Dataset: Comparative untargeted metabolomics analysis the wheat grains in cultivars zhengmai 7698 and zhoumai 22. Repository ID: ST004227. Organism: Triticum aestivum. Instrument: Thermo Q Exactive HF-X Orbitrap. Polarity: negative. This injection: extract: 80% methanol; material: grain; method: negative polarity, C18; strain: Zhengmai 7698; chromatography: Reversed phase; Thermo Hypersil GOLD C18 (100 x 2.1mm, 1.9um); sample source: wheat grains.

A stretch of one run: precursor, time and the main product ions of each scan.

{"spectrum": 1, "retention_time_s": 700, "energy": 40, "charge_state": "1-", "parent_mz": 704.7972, "peaks": [[50.0757, 23], [272.9122, 26], [300.9723, 100], [301.0154, 54], [332.3880, 22], [386.9568, 20]]}

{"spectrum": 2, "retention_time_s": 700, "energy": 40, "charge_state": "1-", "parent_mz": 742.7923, "peaks": [[59.0128, 2], [78.9578, 10], [152.9961, 3], [168.0440, 2], [255.2326, 37], [279.2009, 4], [279.2328, 100], [280.2380, 2], [281.2515, 4], [300.9901, 16], [480.3121, 3], [710.9785, 5]]}

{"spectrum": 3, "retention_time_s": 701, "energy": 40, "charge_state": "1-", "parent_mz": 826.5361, "peaks": [[67.0285, 15], [87.0859, 17], [110.9743, 100], [135.0890, 19], [279.2346, 32], [300.9838, 57], [301.0343, 14], [428.0043, 19]]}

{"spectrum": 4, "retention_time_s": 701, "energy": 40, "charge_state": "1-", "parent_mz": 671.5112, "peaks": [[78.9585, 24], [152.9962, 19], [177.8154, 16], [255.2371, 46], [300.9854, 100], [655.4573, 18]]}

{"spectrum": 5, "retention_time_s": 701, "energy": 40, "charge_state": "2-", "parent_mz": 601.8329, "peaks": [[87.9096, 47], [131.9854, 45], [142.6092, 40], [213.7790, 45], [221.6555, 63], [221.6763, 100], [268.3569, 49], [300.9771, 98], [301.0210, 56]]}

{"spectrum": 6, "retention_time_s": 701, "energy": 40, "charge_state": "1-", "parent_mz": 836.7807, "peaks": [[63.5115, 15], [80.9970, 14], [97.7076, 16], [125.6093, 16], [148.7827, 18], [218.5427, 100]]}

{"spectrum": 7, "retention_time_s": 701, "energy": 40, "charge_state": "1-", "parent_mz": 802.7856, "peaks": [[60.9546, 3], [78.9586, 10], [211.8832, 4], [223.8792, 4], [224.0716, 4], [255.2332, 43], [279.2328, 100], [300.9686, 16], [301.0119, 15], [557.8527, 4], [710.1304, 11], [742.5456, 19], [761.3317, 4]]}

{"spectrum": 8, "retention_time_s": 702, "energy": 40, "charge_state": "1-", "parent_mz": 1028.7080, "peaks": [[80.9288, 11], [94.9303, 13], [253.7527, 11], [289.1279, 15], [300.9875, 100], [394.0070, 12], [492.5307, 15], [710.1349, 16], [710.2592, 17]]}

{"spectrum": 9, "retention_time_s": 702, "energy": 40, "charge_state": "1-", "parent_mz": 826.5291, "peaks": [[95.9527, 11], [98.0691, 10], [100.9601, 10], [110.9746, 84], [300.9897, 100], [710.2887, 30]]}

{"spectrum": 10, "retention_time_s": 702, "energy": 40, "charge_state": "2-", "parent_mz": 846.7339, "peaks": [[130.9433, 51], [157.7684, 34], [163.4907, 33], [300.9702, 100], [301.0120, 86], [546.7363, 35], [607.4484, 35], [710.6279, 39], [1582.0646, 33]]}

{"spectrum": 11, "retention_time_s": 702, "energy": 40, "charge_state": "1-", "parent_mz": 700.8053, "peaks": [[146.9601, 58], [174.9556, 100], [300.9757, 57], [301.0168, 22], [304.9189, 41], [409.0814, 11], [434.8791, 44], [480.5356, 10], [515.9226, 11], [518.9304, 13], [544.5179, 11], [564.8363, 17]]}

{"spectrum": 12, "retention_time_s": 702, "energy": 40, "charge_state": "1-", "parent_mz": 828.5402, "peaks": [[68.9951, 18], [112.9853, 30], [279.2354, 16], [281.2521, 16], [282.2743, 15], [300.9792, 100], [301.0208, 34], [411.7163, 15], [709.8358, 15], [709.9679, 26]]}

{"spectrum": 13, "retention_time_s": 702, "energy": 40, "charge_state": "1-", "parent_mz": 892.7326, "peaks": [[266.9157, 15], [300.9758, 100], [301.0177, 28], [343.2419, 15], [389.3224, 16], [468.9164, 15], [531.3206, 17], [538.6124, 16], [709.7905, 31], [709.9102, 30], [787.3140, 17]]}

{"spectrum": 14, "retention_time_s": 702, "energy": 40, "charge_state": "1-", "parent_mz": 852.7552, "peaks": [[224.8865, 24], [237.3008, 24], [300.9753, 100], [301.0351, 33], [342.3255, 27]]}

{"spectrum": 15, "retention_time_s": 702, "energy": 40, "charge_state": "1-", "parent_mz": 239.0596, "peaks": [[74.9896, 5], [91.0210, 7], [102.9568, 3], [149.0111, 3], [158.9261, 2], [206.9998, 3], [223.0047, 5], [223.0280, 100]]}

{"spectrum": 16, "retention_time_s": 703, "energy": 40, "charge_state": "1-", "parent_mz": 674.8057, "peaks": [[52.9408, 12], [105.9277, 12], [159.1322, 12], [300.9886, 100]]}

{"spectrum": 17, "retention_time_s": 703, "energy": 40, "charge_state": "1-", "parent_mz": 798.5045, "peaks": [[118.9660, 21], [300.9974, 100], [327.7775, 14], [395.0690, 15], [422.2596, 14], [423.3621, 17], [710.6328, 24], [710.7599, 19], [712.1429, 15]]}

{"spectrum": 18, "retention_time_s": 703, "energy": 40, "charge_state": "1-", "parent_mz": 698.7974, "peaks": [[52.3016, 5], [62.4525, 7], [90.5731, 5], [130.7321, 5], [213.5945, 100], [291.7836, 6], [300.9771, 20]]}

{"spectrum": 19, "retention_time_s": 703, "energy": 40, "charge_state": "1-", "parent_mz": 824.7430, "peaks": [[62.4544, 18], [79.2046, 9], [213.5183, 100], [213.5447, 60], [300.9960, 51], [328.5212, 11], [422.3928, 9], [547.1461, 8]]}

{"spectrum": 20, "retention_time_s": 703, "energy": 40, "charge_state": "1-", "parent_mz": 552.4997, "peaks": [[117.0885, 3], [146.9618, 8], [160.9780, 3], [174.9550, 17], [178.8305, 3], [225.2251, 14], [266.2522, 4], [300.9741, 5], [301.0163, 5], [304.9193, 4], [525.5478, 4], [552.5010, 100]]}

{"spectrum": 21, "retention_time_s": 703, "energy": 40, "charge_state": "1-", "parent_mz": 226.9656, "peaks": [[70.9980, 5], [86.9923, 10], [92.9948, 2], [102.9875, 12], [110.1271, 2], [110.9751, 4], [114.9874, 17], [130.9825, 80], [142.9932, 5], [158.9776, 100], [162.9999, 6], [174.9562, 2], [178.9942, 6], [181.0732, 3], [187.0003, 2], [206.9884, 4], [213.8454, 6], [213.8713, 17]]}

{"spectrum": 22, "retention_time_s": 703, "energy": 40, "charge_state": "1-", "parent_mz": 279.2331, "peaks": [[92.9667, 5], [104.9596, 5], [106.9282, 2], [118.9650, 8], [120.9611, 78], [134.9778, 2], [136.9315, 13], [146.9602, 39], [148.9564, 100], [164.9265, 29], [166.9356, 4], [174.9554, 36], [194.9293, 10], [222.9245, 23], [238.9958, 4], [250.9199, 41], [259.0030, 2], [279.2330, 86]]}

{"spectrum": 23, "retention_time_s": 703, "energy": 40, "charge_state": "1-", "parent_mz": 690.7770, "peaks": [[68.9032, 22], [85.0779, 25], [114.1567, 23], [216.9619, 100], [216.9881, 79], [235.8197, 25], [300.9748, 35], [301.0096, 36], [517.9747, 28]]}

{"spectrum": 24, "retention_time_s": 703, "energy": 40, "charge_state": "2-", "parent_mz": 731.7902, "peaks": [[152.9957, 19], [182.5034, 18], [279.2333, 28], [300.9659, 36], [301.0074, 100], [334.1733, 18], [342.2125, 19], [453.0930, 16], [515.4856, 19], [525.7839, 18], [710.2773, 34], [832.2607, 20]]}

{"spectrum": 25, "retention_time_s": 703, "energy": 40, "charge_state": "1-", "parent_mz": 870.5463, "peaks": [[110.9753, 7], [213.9343, 13], [213.9588, 100], [301.0002, 27], [318.0975, 7]]}

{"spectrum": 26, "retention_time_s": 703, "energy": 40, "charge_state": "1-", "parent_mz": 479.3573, "peaks": [[174.9576, 5], [213.8486, 5], [213.9148, 13], [213.9536, 29], [213.9889, 6], [301.0024, 10], [337.1887, 7], [351.2029, 10], [410.8747, 5], [432.8969, 12], [479.3584, 100]]}

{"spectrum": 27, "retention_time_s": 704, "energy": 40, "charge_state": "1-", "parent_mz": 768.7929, "peaks": [[146.9616, 19], [174.9573, 43], [279.2342, 60], [281.2531, 48], [300.9879, 100], [304.9166, 18], [305.1888, 12], [331.0929, 13], [348.3457, 12], [564.8424, 19], [709.3777, 33]]}

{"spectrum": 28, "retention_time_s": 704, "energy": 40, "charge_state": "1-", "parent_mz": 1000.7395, "peaks": [[69.9992, 3], [78.9579, 12], [79.0671, 3], [152.9971, 3], [171.8255, 3], [253.9656, 3], [279.2332, 100], [300.9768, 8], [626.9573, 3], [918.0641, 3], [1000.7384, 60]]}

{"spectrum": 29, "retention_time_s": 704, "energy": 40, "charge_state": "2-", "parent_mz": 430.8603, "peaks": [[62.4771, 10], [79.7036, 4], [106.5920, 4], [123.0447, 5], [136.9314, 30], [146.9625, 25], [148.9573, 6], [164.9265, 100], [170.9188, 5], [174.9554, 54], [249.0218, 4], [276.9227, 5], [278.9170, 6], [294.8855, 87], [301.0027, 17], [304.9136, 39], [377.3022, 4], [711.5341, 6]]}

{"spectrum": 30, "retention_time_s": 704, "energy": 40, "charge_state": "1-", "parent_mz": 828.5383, "peaks": [[112.9862, 24], [237.2641, 13], [279.2350, 24], [281.2507, 24], [300.9821, 100], [575.3622, 15], [578.4788, 14], [710.8682, 31]]}

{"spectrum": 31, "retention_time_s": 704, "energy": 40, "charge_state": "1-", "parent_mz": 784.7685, "peaks": [[76.0811, 15], [227.2797, 17], [267.0141, 15], [301.0010, 100], [306.1059, 14], [414.3326, 15], [710.8497, 32]]}

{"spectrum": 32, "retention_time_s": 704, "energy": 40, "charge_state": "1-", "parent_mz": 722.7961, "peaks": [[225.9710, 17], [300.9833, 100], [408.0609, 20], [711.1407, 15]]}

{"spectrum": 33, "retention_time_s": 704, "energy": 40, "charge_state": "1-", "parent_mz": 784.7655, "peaks": [[61.0081, 55], [241.9929, 51], [293.1984, 60], [300.9763, 100]]}

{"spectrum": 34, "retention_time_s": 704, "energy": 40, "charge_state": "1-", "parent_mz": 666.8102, "peaks": [[51.9127, 36], [77.9755, 27], [275.7464, 34], [301.0018, 100], [454.4052, 36]]}

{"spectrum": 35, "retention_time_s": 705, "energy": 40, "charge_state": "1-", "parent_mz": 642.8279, "peaks": [[216.2161, 100], [249.8400, 10], [300.9780, 22], [301.0130, 12]]}

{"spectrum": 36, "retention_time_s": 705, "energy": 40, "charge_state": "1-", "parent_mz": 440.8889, "peaks": [[118.9651, 7], [146.9603, 63], [160.9761, 2], [174.9554, 100], [304.9142, 100]]}

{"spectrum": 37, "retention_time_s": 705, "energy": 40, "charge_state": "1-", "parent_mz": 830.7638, "peaks": [[63.0698, 17], [65.9329, 20], [72.8884, 19], [174.9578, 39], [217.2732, 100], [224.1911, 28], [297.3702, 21], [300.9720, 44], [301.0125, 40], [536.0325, 23]]}

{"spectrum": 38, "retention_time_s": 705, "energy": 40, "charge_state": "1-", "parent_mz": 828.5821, "peaks": [[112.9851, 24], [279.2361, 40], [281.2530, 76], [300.9915, 100]]}

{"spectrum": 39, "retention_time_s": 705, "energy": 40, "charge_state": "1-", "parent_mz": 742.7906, "peaks": [[78.9580, 12], [152.9956, 3], [168.0437, 3], [255.2331, 41], [279.2014, 3], [279.2331, 100], [280.2384, 3], [281.2485, 4], [300.9944, 17], [480.3137, 4], [711.5657, 2]]}

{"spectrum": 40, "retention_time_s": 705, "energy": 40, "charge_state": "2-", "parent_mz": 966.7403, "peaks": [[207.1148, 28], [221.6701, 63], [290.6566, 33], [300.9490, 69], [301.0146, 100], [348.6595, 30], [992.3186, 34]]}

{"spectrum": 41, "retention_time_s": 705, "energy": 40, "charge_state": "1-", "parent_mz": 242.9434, "peaks": [[118.9652, 14], [146.9603, 69], [160.9759, 2], [174.9554, 100], [214.9791, 3]]}

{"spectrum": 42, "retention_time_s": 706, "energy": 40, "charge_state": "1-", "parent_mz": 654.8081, "peaks": [[50.0085, 18], [146.9619, 28], [174.9578, 38], [265.1317, 18], [267.2389, 19], [285.0817, 19], [300.9646, 35], [301.0069, 100], [304.9171, 37], [385.7829, 21], [491.3021, 19]]}

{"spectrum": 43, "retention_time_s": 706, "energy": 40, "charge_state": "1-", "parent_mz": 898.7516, "peaks": [[76.9663, 10], [133.0741, 12], [164.9296, 10], [216.0999, 100], [300.9986, 25], [319.7146, 10]]}

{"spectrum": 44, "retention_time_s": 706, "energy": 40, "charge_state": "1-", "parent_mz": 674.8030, "peaks": [[89.9888, 51], [300.9770, 100], [321.2062, 51], [616.7687, 66], [657.1570, 54]]}

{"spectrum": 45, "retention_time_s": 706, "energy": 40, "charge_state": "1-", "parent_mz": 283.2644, "peaks": [[104.0585, 3], [120.9616, 4], [124.9551, 5], [138.9294, 5], [146.9616, 3], [148.9568, 5], [212.2605, 3], [216.9918, 7], [242.9662, 3], [242.9888, 5], [254.8906, 3], [254.9174, 4], [266.0136, 3], [283.2644, 100]]}

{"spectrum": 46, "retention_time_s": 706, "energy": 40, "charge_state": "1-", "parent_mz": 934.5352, "peaks": [[84.0209, 17], [146.9614, 23], [174.9568, 24], [300.9853, 100], [325.3842, 19], [636.3497, 19], [710.0912, 23], [710.2093, 23]]}

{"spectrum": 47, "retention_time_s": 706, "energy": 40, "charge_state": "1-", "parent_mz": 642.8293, "peaks": [[159.0553, 44], [174.9576, 49], [300.9962, 100], [301.8658, 31], [316.7710, 33], [401.0474, 36]]}

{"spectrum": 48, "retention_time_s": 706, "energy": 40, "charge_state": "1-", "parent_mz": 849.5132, "peaks": [[157.9266, 47], [171.8456, 37], [300.9019, 42], [300.9589, 87], [301.0110, 100], [410.4107, 42], [497.4995, 43], [536.6171, 42], [606.1160, 41], [709.4507, 50]]}

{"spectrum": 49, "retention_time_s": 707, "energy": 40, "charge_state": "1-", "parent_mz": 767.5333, "peaks": [[96.0296, 8], [113.0239, 12], [213.9546, 24], [213.9795, 100], [255.2328, 39], [257.0717, 8], [279.2348, 12], [300.9833, 34], [554.7883, 8], [767.5396, 11]]}

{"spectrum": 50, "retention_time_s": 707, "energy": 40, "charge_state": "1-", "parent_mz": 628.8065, "peaks": [[53.9029, 21], [149.1233, 26], [225.2743, 23], [247.1815, 21], [300.9792, 100], [454.0815, 24]]}

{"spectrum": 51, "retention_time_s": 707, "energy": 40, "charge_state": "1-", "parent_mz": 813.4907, "peaks": [[300.9617, 37], [301.0030, 100], [548.4235, 20], [711.2358, 44]]}

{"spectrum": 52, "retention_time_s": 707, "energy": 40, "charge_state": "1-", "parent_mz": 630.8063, "peaks": [[73.0770, 11], [110.9760, 16], [300.9861, 100], [311.2180, 12], [390.1948, 13]]}

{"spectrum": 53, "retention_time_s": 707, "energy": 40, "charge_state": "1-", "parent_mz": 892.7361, "peaks": [[99.9279, 11], [193.0817, 11], [300.9898, 100], [383.8697, 12], [710.4263, 25]]}

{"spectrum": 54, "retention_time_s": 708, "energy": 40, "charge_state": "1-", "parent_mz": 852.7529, "peaks": [[97.1249, 9], [183.0358, 9], [215.7567, 15], [215.7815, 100], [268.8983, 11], [290.3011, 10], [301.0025, 27], [306.9937, 11], [390.4131, 11], [448.8878, 10], [502.3724, 11], [781.8627, 13]]}

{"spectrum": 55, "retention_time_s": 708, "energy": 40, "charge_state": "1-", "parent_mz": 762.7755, "peaks": [[63.9701, 6], [146.9608, 8], [174.9574, 15], [213.8030, 100], [213.8288, 15], [277.2184, 29], [300.9762, 24], [301.0173, 11], [303.8049, 7], [316.7454, 6], [367.8598, 7], [372.4459, 6], [511.6563, 7]]}

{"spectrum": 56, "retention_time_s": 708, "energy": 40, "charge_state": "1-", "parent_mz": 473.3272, "peaks": [[146.9622, 20], [159.0482, 5], [162.9774, 6], [174.9579, 24], [213.9496, 7], [213.9864, 34], [214.0225, 10], [214.0580, 7], [274.1498, 6], [301.0010, 13], [355.3055, 7], [357.3181, 6], [393.3226, 8], [411.3325, 21], [473.3343, 100]]}

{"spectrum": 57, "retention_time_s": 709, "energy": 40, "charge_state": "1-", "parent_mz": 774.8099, "peaks": [[67.0498, 23], [148.1399, 22], [281.2560, 24], [301.0049, 100], [710.4626, 43]]}

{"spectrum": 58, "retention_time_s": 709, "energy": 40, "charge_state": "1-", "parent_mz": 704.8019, "peaks": [[71.0646, 13], [112.0770, 12], [116.9436, 13], [300.9799, 100], [323.0112, 14]]}

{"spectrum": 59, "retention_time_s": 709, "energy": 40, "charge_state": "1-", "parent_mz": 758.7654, "peaks": [[100.0533, 22], [159.0779, 23], [224.9440, 22], [301.0027, 100], [367.2849, 27], [550.8361, 24]]}

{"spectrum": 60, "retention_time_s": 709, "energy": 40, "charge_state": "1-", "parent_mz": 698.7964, "peaks": [[300.9372, 35], [301.0015, 100], [381.1280, 32], [655.4601, 32]]}

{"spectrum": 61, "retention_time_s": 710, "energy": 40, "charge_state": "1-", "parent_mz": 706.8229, "peaks": [[87.9945, 11], [93.0572, 8], [174.9567, 14], [214.1666, 100], [214.1928, 46], [300.9750, 31], [301.0167, 22], [382.1734, 11], [434.8757, 18]]}

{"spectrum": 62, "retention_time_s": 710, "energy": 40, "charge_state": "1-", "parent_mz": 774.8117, "peaks": [[164.0688, 28], [300.9699, 88], [301.0129, 100], [547.2741, 30], [601.9771, 33], [709.4045, 50], [732.5323, 28]]}

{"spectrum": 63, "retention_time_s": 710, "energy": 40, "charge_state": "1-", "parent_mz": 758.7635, "peaks": [[63.0957, 20], [301.0026, 100], [340.7024, 22], [369.4256, 23], [434.7655, 23], [657.5739, 26], [754.0432, 26]]}

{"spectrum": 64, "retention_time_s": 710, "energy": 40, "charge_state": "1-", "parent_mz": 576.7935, "peaks": [[118.9665, 5], [136.9328, 6], [146.9603, 56], [164.9264, 15], [174.9303, 3], [174.9554, 100], [294.8865, 8], [300.9821, 5], [304.9142, 98], [372.9014, 18], [424.8482, 4], [440.8219, 2], [440.8917, 3]]}

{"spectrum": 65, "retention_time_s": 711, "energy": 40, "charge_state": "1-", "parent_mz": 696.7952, "peaks": [[59.8766, 7], [62.4575, 19], [69.1516, 6], [77.4478, 7], [118.2874, 6], [189.1138, 7], [213.4788, 100], [213.5048, 30], [300.9928, 36], [657.8737, 7]]}

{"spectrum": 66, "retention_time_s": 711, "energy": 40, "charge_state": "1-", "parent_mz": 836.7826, "peaks": [[141.8590, 20], [266.7452, 24], [281.8538, 25], [288.2738, 21], [300.9969, 100], [310.7784, 21], [440.9113, 22], [458.3523, 23], [709.9060, 28]]}

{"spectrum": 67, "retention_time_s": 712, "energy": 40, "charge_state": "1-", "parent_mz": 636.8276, "peaks": [[51.1790, 9], [52.1660, 10], [62.4485, 18], [70.6666, 9], [71.1079, 9], [173.4018, 10], [174.9571, 14], [213.6568, 84], [213.6830, 100], [300.9919, 52]]}

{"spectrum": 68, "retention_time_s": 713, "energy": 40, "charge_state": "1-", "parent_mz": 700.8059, "peaks": [[146.9619, 63], [174.9577, 91], [214.2646, 80], [300.9950, 100], [304.9153, 36], [364.3900, 26], [434.8786, 41], [564.8354, 30]]}

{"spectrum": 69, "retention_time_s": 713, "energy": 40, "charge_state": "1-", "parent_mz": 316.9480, "peaks": [[92.9197, 11], [112.9845, 100], [116.9958, 4], [136.9090, 16], [136.9333, 11], [140.8871, 5], [146.9615, 7], [164.9264, 27], [174.9566, 6], [180.9008, 9], [180.9231, 4], [180.9746, 11], [248.9635, 4], [266.9857, 4], [276.9930, 6], [296.9993, 6], [300.9680, 10], [301.0096, 12]]}

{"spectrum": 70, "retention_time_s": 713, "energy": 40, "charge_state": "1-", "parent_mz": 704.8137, "peaks": [[76.0537, 25], [80.0238, 26], [300.9690, 100], [301.0125, 96], [369.7843, 27], [424.8541, 25], [562.8668, 27]]}

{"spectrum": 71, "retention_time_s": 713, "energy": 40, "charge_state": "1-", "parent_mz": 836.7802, "peaks": [[70.0306, 25], [94.8957, 26], [133.0139, 25], [186.1651, 24], [240.2275, 24], [293.9115, 25], [300.9698, 100], [301.0141, 91], [710.1339, 68]]}

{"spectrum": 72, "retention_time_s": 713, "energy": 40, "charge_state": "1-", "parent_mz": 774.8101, "peaks": [[64.9045, 40], [68.9714, 38], [88.9217, 40], [300.9773, 100], [468.0995, 54], [660.5884, 46]]}

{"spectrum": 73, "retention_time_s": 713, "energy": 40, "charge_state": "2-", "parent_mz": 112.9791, "peaks": [[60.5864, 42], [60.7071, 43], [83.5977, 38], [220.5878, 59], [220.6231, 42], [221.6529, 92], [221.6758, 100]]}

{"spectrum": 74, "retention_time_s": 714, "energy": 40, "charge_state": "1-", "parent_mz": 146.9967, "peaks": [[52.0335, 4], [90.9710, 13], [118.9653, 100], [132.9821, 10]]}
